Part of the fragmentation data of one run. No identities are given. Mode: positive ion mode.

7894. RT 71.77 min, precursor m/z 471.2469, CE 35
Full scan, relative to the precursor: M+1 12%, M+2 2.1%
- LARGE (20-100%): 430.140 / 217.975 / 425.181
- SMALL (0-20%): 447.942 / 176.918 / 447.295 / 453.234 / 384.186 / 411.860 / 313.731 / 462.503

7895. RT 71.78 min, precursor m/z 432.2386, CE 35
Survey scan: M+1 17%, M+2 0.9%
- LARGE (20-100%): 387.275
- SMALL (0-20%): 369.217 / 413.347 / 281.128 / 267.060

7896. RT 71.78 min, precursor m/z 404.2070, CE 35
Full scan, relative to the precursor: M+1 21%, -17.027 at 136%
- LARGE (20-100%): 388.159 / 386.989
- SMALL (0-20%): 396.293 / 355.122 / 364.125

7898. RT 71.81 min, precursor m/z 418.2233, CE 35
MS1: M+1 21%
- LARGE (20-100%): 387.227
- SMALL (0-20%): 281.059 / 369.286

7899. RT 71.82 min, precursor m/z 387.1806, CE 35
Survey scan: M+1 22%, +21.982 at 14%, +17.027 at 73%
- LARGE (20-100%): 281.072 / 263.002 / 126.984 / 282.134 / 264.117 / 118.948 / 233.009
- SMALL (0-20%): 265.165 / 266.146 / 144.949 / 128.018 / 136.892 / 245.140 / 370.268

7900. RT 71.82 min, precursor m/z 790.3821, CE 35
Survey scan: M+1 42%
- LARGE (20-100%): 744.045 / 677.189 / 781.753 / 507.810 / 598.697 / 632.000 / 730.132

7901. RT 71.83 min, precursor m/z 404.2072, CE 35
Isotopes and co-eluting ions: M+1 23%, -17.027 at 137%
- LARGE (20-100%): 388.181
- SMALL (0-20%): 369.011 / 383.941 / 327.309 / 388.843

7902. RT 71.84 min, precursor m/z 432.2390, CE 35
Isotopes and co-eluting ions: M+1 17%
- LARGE (20-100%): 387.222
- SMALL (0-20%): 281.138 / 267.092 / 369.085 / 413.454 / 263.065

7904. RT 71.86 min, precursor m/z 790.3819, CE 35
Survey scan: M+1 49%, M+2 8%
- LARGE (20-100%): 743.222 / 744.441 / 432.678 / 313.980 / 571.067 / 785.479 / 772.599 / 403.382 / 769.071 / 757.983 / 617.506 / 753.836 / 266.978 / 646.630

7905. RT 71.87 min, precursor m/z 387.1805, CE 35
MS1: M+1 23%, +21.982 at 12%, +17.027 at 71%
- LARGE (20-100%): 281.084 / 126.920 / 263.105 / 282.147 / 118.974 / 264.087 / 265.116
- SMALL (0-20%): 266.119 / 144.976 / 233.037 / 127.993 / 137.055 / 245.060 / 234.176

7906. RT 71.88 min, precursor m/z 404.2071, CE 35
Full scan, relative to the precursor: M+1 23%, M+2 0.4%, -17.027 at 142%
- LARGE (20-100%): 388.259
- SMALL (0-20%): 370.103 / 341.406 / 369.240

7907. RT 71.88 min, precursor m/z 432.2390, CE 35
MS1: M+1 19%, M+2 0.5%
- LARGE (20-100%): 387.199
- SMALL (0-20%): 281.126 / 369.277 / 267.069 / 413.429 / 263.085 / 414.411 / 415.154

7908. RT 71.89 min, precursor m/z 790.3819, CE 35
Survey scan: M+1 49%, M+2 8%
- LARGE (20-100%): 773.430 / 541.377 / 646.229 / 400.125 / 275.139 / 732.553 / 349.313

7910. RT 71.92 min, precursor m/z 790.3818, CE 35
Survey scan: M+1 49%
- LARGE (20-100%): 769.508 / 753.290 / 734.695 / 772.526

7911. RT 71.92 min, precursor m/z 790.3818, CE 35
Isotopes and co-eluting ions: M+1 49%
- LARGE (20-100%): 772.616 / 597.741 / 771.455 / 731.688 / 726.821 / 475.282 / 671.191
- SMALL (0-20%): 745.137

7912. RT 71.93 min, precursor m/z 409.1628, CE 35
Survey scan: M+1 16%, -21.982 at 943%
- LARGE (20-100%): 390.435 / 289.090 / 391.341
- SMALL (0-20%): 367.275 / 379.270 / 169.013 / 348.425 / 387.985 / 217.037 / 396.707 / 240.989 / 381.064 / 352.178 / 254.908

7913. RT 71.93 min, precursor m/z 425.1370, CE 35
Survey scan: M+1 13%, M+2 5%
- LARGE (20-100%): 407.381 / 406.128 / 365.192 / 384.184 / 269.284
- SMALL (0-20%): 396.404 / 365.802 / 223.045 / 382.378 / 397.090 / 337.216 / 394.244 / 132.902 / 181.088

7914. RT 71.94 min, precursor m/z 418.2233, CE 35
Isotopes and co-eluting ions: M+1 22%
- LARGE (20-100%): 388.248 / 387.120
- SMALL (0-20%): 281.139 / 370.196 / 282.091 / 267.163 / 369.366 / 401.381

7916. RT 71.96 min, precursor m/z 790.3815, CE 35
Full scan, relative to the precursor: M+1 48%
- LARGE (20-100%): 773.708 / 617.180 / 661.108 / 595.179 / 678.752 / 747.486 / 503.180 / 755.385
- SMALL (0-20%): 731.317

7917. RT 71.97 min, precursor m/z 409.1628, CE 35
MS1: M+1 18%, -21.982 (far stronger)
- LARGE (20-100%): 289.231 / 390.467 / 391.361
- SMALL (0-20%): 348.431 / 368.114 / 339.976 / 351.873 / 347.280 / 330.731 / 193.120 / 288.141 / 362.282 / 386.225 / 215.114

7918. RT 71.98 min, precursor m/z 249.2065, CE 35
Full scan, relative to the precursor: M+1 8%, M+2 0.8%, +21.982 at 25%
- LARGE (20-100%): 172.907 / 114.913
- SMALL (0-20%): 116.981 / 174.986 / 231.134 / 100.933

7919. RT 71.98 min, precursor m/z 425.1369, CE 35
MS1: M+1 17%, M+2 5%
- LARGE (20-100%): 407.352 / 398.703
- SMALL (0-20%): 263.116 / 237.248 / 410.778 / 406.365 / 416.295 / 238.985 / 319.192 / 315.105 / 381.389 / 415.448 / 271.175 / 303.238

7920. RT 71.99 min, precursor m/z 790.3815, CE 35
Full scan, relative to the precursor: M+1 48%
- LARGE (20-100%): 621.695 / 660.463 / 742.057 / 768.906 / 746.486 / 672.540 / 435.353 / 643.795

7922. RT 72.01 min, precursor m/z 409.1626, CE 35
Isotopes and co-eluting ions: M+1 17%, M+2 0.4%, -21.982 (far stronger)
- LARGE (20-100%): 289.202 / 390.444 / 391.421
- SMALL (0-20%): 368.098 / 379.343 / 348.214 / 195.795 / 296.693 / 250.970 / 291.024 / 361.254 / 254.888 / 249.140 / 177.943

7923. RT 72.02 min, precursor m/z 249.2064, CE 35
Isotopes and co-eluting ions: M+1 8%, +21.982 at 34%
- LARGE (20-100%): 172.966 / 114.917
- SMALL (0-20%): 116.959 / 231.048 / 174.954 / 100.890

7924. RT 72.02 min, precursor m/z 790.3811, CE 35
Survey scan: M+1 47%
- LARGE (20-100%): 475.879 / 656.528 / 685.604 / 756.470

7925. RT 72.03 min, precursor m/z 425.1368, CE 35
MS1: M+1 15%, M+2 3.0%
- LARGE (20-100%): 407.223 / 406.349 / 253.151 / 389.272 / 365.124 / 285.314 / 291.146 / 416.195
- SMALL (0-20%): 367.326 / 278.827 / 381.425 / 298.183 / 365.909 / 175.188

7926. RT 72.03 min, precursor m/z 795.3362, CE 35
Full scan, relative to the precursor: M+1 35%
- LARGE (20-100%): 409.230
- SMALL (0-20%): 776.724 / 737.515 / 772.674 / 754.141 / 588.589 / 656.991 / 491.504 / 637.179 / 511.535 / 775.461 / 675.318

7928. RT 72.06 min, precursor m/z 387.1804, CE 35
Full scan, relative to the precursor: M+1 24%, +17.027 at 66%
- LARGE (20-100%): 281.054 / 263.042 / 127.005 / 265.185 / 118.970
- SMALL (0-20%): 233.069 / 245.116 / 145.010 / 369.258 / 137.027 / 203.037 / 223.220

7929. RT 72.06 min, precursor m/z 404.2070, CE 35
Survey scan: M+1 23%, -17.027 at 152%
- LARGE (20-100%): 387.128

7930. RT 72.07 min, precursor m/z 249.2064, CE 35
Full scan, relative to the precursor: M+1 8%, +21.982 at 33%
- LARGE (20-100%): 172.954 / 114.935
- SMALL (0-20%): 116.950 / 231.017 / 175.024 / 100.882

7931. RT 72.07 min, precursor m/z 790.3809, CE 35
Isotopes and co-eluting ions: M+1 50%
- LARGE (20-100%): 774.852 / 614.160 / 773.230 / 752.721 / 718.661
- SMALL (0-20%): 675.659

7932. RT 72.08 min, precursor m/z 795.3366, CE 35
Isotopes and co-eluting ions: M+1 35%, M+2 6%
- LARGE (20-100%): 409.339 / 776.989
- SMALL (0-20%): 700.442 / 749.263 / 503.661 / 754.089 / 325.391 / 309.867 / 751.534 / 759.337 / 539.292 / 775.820 / 449.935 / 407.650

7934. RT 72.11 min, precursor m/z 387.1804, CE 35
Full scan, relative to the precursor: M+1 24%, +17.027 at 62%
- LARGE (20-100%): 281.087 / 263.042 / 126.963 / 265.138 / 118.932
- SMALL (0-20%): 369.220 / 233.083 / 245.119 / 145.013 / 136.960 / 203.065

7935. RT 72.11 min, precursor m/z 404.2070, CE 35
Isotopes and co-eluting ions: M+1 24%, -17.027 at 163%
- LARGE (20-100%): 387.092

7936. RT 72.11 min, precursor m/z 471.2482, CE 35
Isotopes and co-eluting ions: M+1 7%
- LARGE (20-100%): 425.174 / 430.118 / 217.973
- SMALL (0-20%): 447.410 / 386.966 / 442.810 / 176.918 / 453.096 / 448.074

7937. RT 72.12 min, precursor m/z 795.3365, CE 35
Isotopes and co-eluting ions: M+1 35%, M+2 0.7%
- LARGE (20-100%): 409.278
- SMALL (0-20%): 776.512 / 688.450 / 741.270 / 762.272

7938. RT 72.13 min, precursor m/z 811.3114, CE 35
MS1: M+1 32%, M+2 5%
- LARGE (20-100%): 793.334 / 712.235 / 750.552 / 679.795 / 515.513 / 333.169 / 752.615 / 368.903 / 311.681

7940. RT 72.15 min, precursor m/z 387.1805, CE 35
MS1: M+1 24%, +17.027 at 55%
- LARGE (20-100%): 281.136 / 263.069 / 126.966 / 265.179 / 118.978
- SMALL (0-20%): 233.037 / 369.206 / 245.104 / 144.946 / 136.957 / 203.101

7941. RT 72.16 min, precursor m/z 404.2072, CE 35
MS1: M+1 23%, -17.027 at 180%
- LARGE (20-100%): 387.110

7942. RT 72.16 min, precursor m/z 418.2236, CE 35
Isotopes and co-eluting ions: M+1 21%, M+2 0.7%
- LARGE (20-100%): 387.212
- SMALL (0-20%): 281.142 / 369.228 / 267.119

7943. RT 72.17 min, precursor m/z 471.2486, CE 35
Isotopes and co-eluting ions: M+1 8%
- LARGE (20-100%): 425.250 / 430.275 / 217.885
- SMALL (0-20%): 387.217 / 429.658 / 447.694 / 453.412 / 184.971 / 176.965 / 384.117 / 351.095 / 219.761 / 415.309

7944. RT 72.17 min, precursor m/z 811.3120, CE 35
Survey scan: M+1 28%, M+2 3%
- LARGE (20-100%): 720.793 / 656.575 / 319.069 / 792.246

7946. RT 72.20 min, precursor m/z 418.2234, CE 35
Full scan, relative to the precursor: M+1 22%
- LARGE (20-100%): 387.127
- SMALL (0-20%): 281.094 / 369.197 / 267.095

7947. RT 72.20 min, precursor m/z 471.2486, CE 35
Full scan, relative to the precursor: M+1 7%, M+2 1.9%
- LARGE (20-100%): 425.257 / 430.072
- SMALL (0-20%): 448.027 / 218.051 / 453.262 / 387.120 / 442.715 / 415.180 / 447.049 / 384.389 / 457.355 / 263.216

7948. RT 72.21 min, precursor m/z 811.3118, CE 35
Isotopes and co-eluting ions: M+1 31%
- LARGE (20-100%): 779.785 / 788.481 / 747.776
- SMALL (0-20%): 388.599

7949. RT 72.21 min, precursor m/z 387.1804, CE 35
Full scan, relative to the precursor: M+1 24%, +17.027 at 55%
- LARGE (20-100%): 282.100 / 264.065 / 283.227 / 126.995 / 265.129 / 266.230 / 263.036 / 127.945 / 371.295 / 118.990 / 120.011 / 281.270
- SMALL (0-20%): 267.036 / 246.033

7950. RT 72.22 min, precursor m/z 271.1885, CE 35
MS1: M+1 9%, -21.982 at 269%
- LARGE (20-100%): 253.196
- SMALL (0-20%): 229.079 / 84.996 / 252.080 / 230.031 / 242.260 / 155.080 / 165.166

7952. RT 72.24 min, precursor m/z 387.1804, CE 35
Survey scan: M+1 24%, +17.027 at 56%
- LARGE (20-100%): 281.073 / 126.919 / 263.032 / 265.148 / 118.966 / 282.077
- SMALL (0-20%): 233.049 / 264.217 / 245.099 / 144.963 / 137.022 / 369.269 / 203.097 / 266.183

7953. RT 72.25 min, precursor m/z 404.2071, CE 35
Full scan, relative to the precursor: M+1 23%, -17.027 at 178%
- LARGE (20-100%): 388.186 / 387.098
- SMALL (0-20%): 386.229 / 370.009

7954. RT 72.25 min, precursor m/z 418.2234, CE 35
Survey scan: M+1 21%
- LARGE (20-100%): 387.149
- SMALL (0-20%): 281.165 / 369.207 / 267.115

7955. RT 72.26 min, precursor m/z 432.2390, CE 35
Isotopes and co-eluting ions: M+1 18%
- LARGE (20-100%): 387.212
- SMALL (0-20%): 369.318 / 281.132 / 267.178

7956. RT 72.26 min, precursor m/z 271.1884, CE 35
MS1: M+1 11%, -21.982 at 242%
- LARGE (20-100%): 253.155
- SMALL (0-20%): 229.116 / 142.956 / 229.923 / 211.060 / 243.299 / 227.101 / 126.988 / 171.049 / 187.111 / 242.292

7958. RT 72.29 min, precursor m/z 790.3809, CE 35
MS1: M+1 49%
- LARGE (20-100%): 730.591 / 773.212 / 645.676 / 743.972 / 766.931 / 556.672 / 402.277 / 684.433
- SMALL (0-20%): 502.681 / 771.628

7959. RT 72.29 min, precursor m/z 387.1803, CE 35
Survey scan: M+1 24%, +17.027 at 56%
- LARGE (20-100%): 281.045 / 126.955 / 262.996 / 282.159 / 119.012 / 265.128 / 264.038
- SMALL (0-20%): 144.973 / 233.022 / 245.070 / 136.934 / 233.956 / 266.101 / 203.175

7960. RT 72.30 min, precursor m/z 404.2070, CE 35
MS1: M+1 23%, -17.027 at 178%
- LARGE (20-100%): 388.257 / 387.468

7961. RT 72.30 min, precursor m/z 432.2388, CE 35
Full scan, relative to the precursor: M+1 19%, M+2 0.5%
- LARGE (20-100%): 387.226
- SMALL (0-20%): 281.107 / 369.224 / 266.980

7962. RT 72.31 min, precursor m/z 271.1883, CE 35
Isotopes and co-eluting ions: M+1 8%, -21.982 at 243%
- LARGE (20-100%): 253.137
- SMALL (0-20%): 252.171 / 262.744 / 156.938 / 96.991 / 234.959 / 202.921

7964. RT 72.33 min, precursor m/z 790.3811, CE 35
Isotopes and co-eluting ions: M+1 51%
- LARGE (20-100%): 771.547 / 365.983 / 629.678 / 343.694
- SMALL (0-20%): 601.455 / 404.436 / 732.303

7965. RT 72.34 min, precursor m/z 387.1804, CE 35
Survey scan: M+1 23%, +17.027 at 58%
- LARGE (20-100%): 281.065 / 262.930 / 126.917 / 282.077 / 118.970 / 264.061 / 265.185 / 233.049
- SMALL (0-20%): 144.906 / 245.178 / 137.018 / 370.356 / 119.947 / 234.110

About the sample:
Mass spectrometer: LTQ-FT (Thermo Fisher Scientific)
Run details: a blank or control run
Title: LC-MS analysis of parsley
Repository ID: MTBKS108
